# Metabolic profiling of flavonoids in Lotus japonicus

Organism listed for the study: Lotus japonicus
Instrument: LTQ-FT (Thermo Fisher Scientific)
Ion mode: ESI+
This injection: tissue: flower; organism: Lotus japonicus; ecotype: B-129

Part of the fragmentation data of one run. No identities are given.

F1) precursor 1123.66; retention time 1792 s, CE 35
BIG PEAKS (above 40% of base peak): [1065.61	1066.64]
MID-SIZE PEAKS (10-40%): [1105.67	1067.76	1106.66]
SMALL PEAKS (below 10%): [994.56	995.55	1107.74	1095.75	1037.68	863.55	1038.64	898.51	864.52	948.59	1096.74	1061.67	1039.67]

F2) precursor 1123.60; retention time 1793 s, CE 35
BIG PEAKS (above 40% of base peak): [1065.62	1066.64]
MID-SIZE PEAKS (10-40%): [1105.61	1067.67	1106.70]
SMALL PEAKS (below 10%): [994.59	1107.74	995.60	1037.57	1095.63	863.42	1038.65	864.50	1096.71	898.61	996.76	948.82	899.53]

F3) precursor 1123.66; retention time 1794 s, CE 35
BIG PEAKS (above 40% of base peak): [1065.63	1066.64]
MID-SIZE PEAKS (10-40%): [1105.67	1067.70	1106.65]
SMALL PEAKS (below 10%): [994.66	995.63	1107.79	1095.63	1037.62	1096.72	863.46	1038.65	864.48	996.68	948.53	898.52]

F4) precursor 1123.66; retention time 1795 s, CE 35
BIG PEAKS (above 40% of base peak): [1065.61	1066.65]
MID-SIZE PEAKS (10-40%): [1105.65	1067.71	1106.64]
SMALL PEAKS (below 10%): [994.57	1095.58	1107.82	995.61	1038.69	863.49	1037.63	996.71	1096.77	1061.87	898.48	864.57	1097.73]

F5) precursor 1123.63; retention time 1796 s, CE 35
BIG PEAKS (above 40% of base peak): [1065.67	1066.64]
MID-SIZE PEAKS (10-40%): [1105.66	1067.74	1106.67]
SMALL PEAKS (below 10%): [994.51	1107.62	995.72	1095.62	1038.59	1037.63	1096.74	863.56	864.68	996.74	898.69]

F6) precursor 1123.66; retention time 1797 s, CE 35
BIG PEAKS (above 40% of base peak): [1065.60	1066.66]
MID-SIZE PEAKS (10-40%): [1105.63	1067.68	1106.65]
SMALL PEAKS (below 10%): [994.61	1107.62	1037.75	995.62	1095.61	1038.72	863.39	1096.60	1061.86	898.53	864.49	1062.65	948.54]

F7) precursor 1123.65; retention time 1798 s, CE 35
BIG PEAKS (above 40% of base peak): [1065.59	1066.63]
MID-SIZE PEAKS (10-40%): [1105.67	1067.67	1106.64]
SMALL PEAKS (below 10%): [994.50	1107.77	995.47	1095.58	1037.70	1038.70	863.56	1096.59	864.56	898.63	899.51	1061.61	948.63]

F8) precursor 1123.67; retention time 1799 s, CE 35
BIG PEAKS (above 40% of base peak): [1065.61	1066.57]
MID-SIZE PEAKS (10-40%): [1105.65	1067.62	1106.65]
SMALL PEAKS (below 10%): [1107.72	994.62	995.58	1095.55	1037.73	863.38	1038.56	1061.71	1096.57	948.70	898.54	881.45	1039.66]

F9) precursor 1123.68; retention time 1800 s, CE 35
BIG PEAKS (above 40% of base peak): [1065.63	1066.65]
MID-SIZE PEAKS (10-40%): [1105.64	1067.62	1106.65]
SMALL PEAKS (below 10%): [1107.64	994.61	995.68	1095.62	1096.75	1037.64	863.56	1038.56	948.61	899.53	898.55	882.56	864.49]

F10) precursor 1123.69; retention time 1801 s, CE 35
BIG PEAKS (above 40% of base peak): [1065.63	1066.65]
MID-SIZE PEAKS (10-40%): [1105.65	1067.67	1106.67]
SMALL PEAKS (below 10%): [994.64	1107.79	1095.62	995.57	1037.60	1038.67	1096.68	898.48	1039.60	863.40	864.58	996.56	949.78]

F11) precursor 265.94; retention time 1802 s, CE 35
BIG PEAKS (above 40% of base peak): [249.01]
SMALL PEAKS (below 10%): [238.11]

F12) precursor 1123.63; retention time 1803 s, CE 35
BIG PEAKS (above 40% of base peak): [1065.65	1066.63]
MID-SIZE PEAKS (10-40%): [1105.65	1067.67	1106.66]
SMALL PEAKS (below 10%): [994.56	995.59	1107.64	1037.60	1095.90	1038.61	863.45	898.55	1096.74	1061.57	1095.09]

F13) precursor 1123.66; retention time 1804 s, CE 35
BIG PEAKS (above 40% of base peak): [1065.57	1066.62]
MID-SIZE PEAKS (10-40%): [1105.64	1067.72	1106.63]
SMALL PEAKS (below 10%): [994.65	1107.76	995.65	1095.66	1038.61	1037.62	863.47	1061.63	898.56	996.75	1096.72	948.51	864.40]

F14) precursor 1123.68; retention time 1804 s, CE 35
BIG PEAKS (above 40% of base peak): [1065.65	1066.64]
MID-SIZE PEAKS (10-40%): [1105.63	1067.73	1106.67]
SMALL PEAKS (below 10%): [994.53	1107.67	995.62	1095.65	1038.63	1037.61	863.46	948.66	898.57	1096.71	864.42	1039.64	996.73]

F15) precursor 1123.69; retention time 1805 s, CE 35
BIG PEAKS (above 40% of base peak): [1065.66	1066.61]
MID-SIZE PEAKS (10-40%): [1105.63	1067.73	1106.66]
SMALL PEAKS (below 10%): [994.57	1107.74	995.63	1037.79	1095.59	1038.81	863.40	898.53	1096.70	996.56	881.45	864.60]

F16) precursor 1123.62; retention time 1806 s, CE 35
BIG PEAKS (above 40% of base peak): [1065.62	1066.65]
MID-SIZE PEAKS (10-40%): [1105.59	1067.65	1106.69]
SMALL PEAKS (below 10%): [994.63	995.65	1107.69	1095.61	1037.60	1038.66	863.39	1096.63	898.66	948.61	996.66	864.55	1061.82]

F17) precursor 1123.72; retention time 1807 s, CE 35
BIG PEAKS (above 40% of base peak): [1065.65	1066.67]
MID-SIZE PEAKS (10-40%): [1105.67	1067.67	1106.69]
SMALL PEAKS (below 10%): [994.50	1107.76	995.56	1095.69	1037.63	1038.58	863.46	898.60	996.61	1096.68	864.59	1061.86	948.62]

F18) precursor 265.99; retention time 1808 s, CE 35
BIG PEAKS (above 40% of base peak): [249.02]
SMALL PEAKS (below 10%): [237.98]

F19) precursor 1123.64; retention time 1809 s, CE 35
BIG PEAKS (above 40% of base peak): [1065.64	1066.66]
MID-SIZE PEAKS (10-40%): [1105.72	1067.78	1106.72]
SMALL PEAKS (below 10%): [994.56	1107.71	995.63	1095.69	1038.64	863.43	1037.67	898.58	1061.76	1096.67	864.48	948.81	899.66]

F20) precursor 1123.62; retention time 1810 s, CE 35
BIG PEAKS (above 40% of base peak): [1065.60	1066.70]
MID-SIZE PEAKS (10-40%): [1105.69	1067.64	1106.70]
SMALL PEAKS (below 10%): [994.52	995.60	1107.70	1095.66	1038.68	1096.89	863.46	898.57	1037.61	899.61	1061.70	948.63	996.79]

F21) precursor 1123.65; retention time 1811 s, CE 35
BIG PEAKS (above 40% of base peak): [1065.64	1066.63]
MID-SIZE PEAKS (10-40%): [1105.68	1067.62	1106.65]
SMALL PEAKS (below 10%): [994.55	995.61	1107.77	1037.64	1095.63	863.57	1038.58	1096.61	898.43	996.61	948.69	1061.62	864.59]

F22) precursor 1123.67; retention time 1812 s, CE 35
BIG PEAKS (above 40% of base peak): [1065.62	1066.64]
MID-SIZE PEAKS (10-40%): [1105.69	1067.61	1106.63]
SMALL PEAKS (below 10%): [994.69	1107.70	1095.69	1037.61	995.60	1096.69	1038.66	863.39	864.57	898.58	1061.66	767.49	996.64]

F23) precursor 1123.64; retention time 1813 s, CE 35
BIG PEAKS (above 40% of base peak): [1065.59	1066.63]
MID-SIZE PEAKS (10-40%): [1105.63	1067.60	1106.68]
SMALL PEAKS (below 10%): [994.60	1107.72	995.55	1095.69	1037.70	1038.67	863.42	1096.61	898.54	1061.71	949.77	1039.58	1062.69]

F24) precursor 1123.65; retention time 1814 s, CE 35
BIG PEAKS (above 40% of base peak): [1065.66	1066.67]
MID-SIZE PEAKS (10-40%): [1105.73	1067.62	1106.69]
SMALL PEAKS (below 10%): [994.55	1107.72	995.61	1037.66	1038.70	1095.60	898.55	1096.66	864.53	863.45	1062.76	948.55]

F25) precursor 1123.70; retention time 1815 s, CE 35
BIG PEAKS (above 40% of base peak): [1065.61	1066.66]
MID-SIZE PEAKS (10-40%): [1105.62	1067.75	1106.69]
SMALL PEAKS (below 10%): [994.54	1107.68	995.65	1095.58	1038.69	1037.60	863.47	1096.73	1061.60	864.46	898.54	1062.71]

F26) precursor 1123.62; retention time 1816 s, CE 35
BIG PEAKS (above 40% of base peak): [1065.63	1066.63]
MID-SIZE PEAKS (10-40%): [1105.63	1067.67	1106.74]
SMALL PEAKS (below 10%): [994.51	1107.85	995.58	1095.69	1037.69	863.46	1038.64	1061.69	864.51	1062.74	1096.83	898.69	768.70]

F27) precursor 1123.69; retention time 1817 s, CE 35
BIG PEAKS (above 40% of base peak): [1065.66	1066.65]
MID-SIZE PEAKS (10-40%): [1105.68	1067.70	1106.72]
SMALL PEAKS (below 10%): [994.68	995.61	1095.70	1107.79	1037.63	1038.63	898.56	863.51	1096.65	1061.79	899.63	864.49	948.55]

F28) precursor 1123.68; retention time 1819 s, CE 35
BIG PEAKS (above 40% of base peak): [1065.60	1066.66]
MID-SIZE PEAKS (10-40%): [1105.65	1067.64	1106.67]
SMALL PEAKS (below 10%): [994.59	1107.81	1095.74	995.60	1037.65	1038.71	863.50	898.55	864.54	1096.72	996.65	1061.58	881.21]

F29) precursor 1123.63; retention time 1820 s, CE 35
BIG PEAKS (above 40% of base peak): [1065.63	1066.57]
MID-SIZE PEAKS (10-40%): [1105.64	1067.62	1106.65]
SMALL PEAKS (below 10%): [994.61	995.61	1107.64	1037.72	1095.67	863.44	898.58	1038.64	996.58	1096.59	948.62	864.61	1079.62]

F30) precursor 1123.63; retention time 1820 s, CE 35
BIG PEAKS (above 40% of base peak): [1065.63	1066.67]
MID-SIZE PEAKS (10-40%): [1105.65	1067.77	1106.71]
SMALL PEAKS (below 10%): [994.59	1107.80	995.61	1037.66	1095.67	1096.75	1038.68	863.40	898.43	1062.81	948.72	996.54	1061.84]
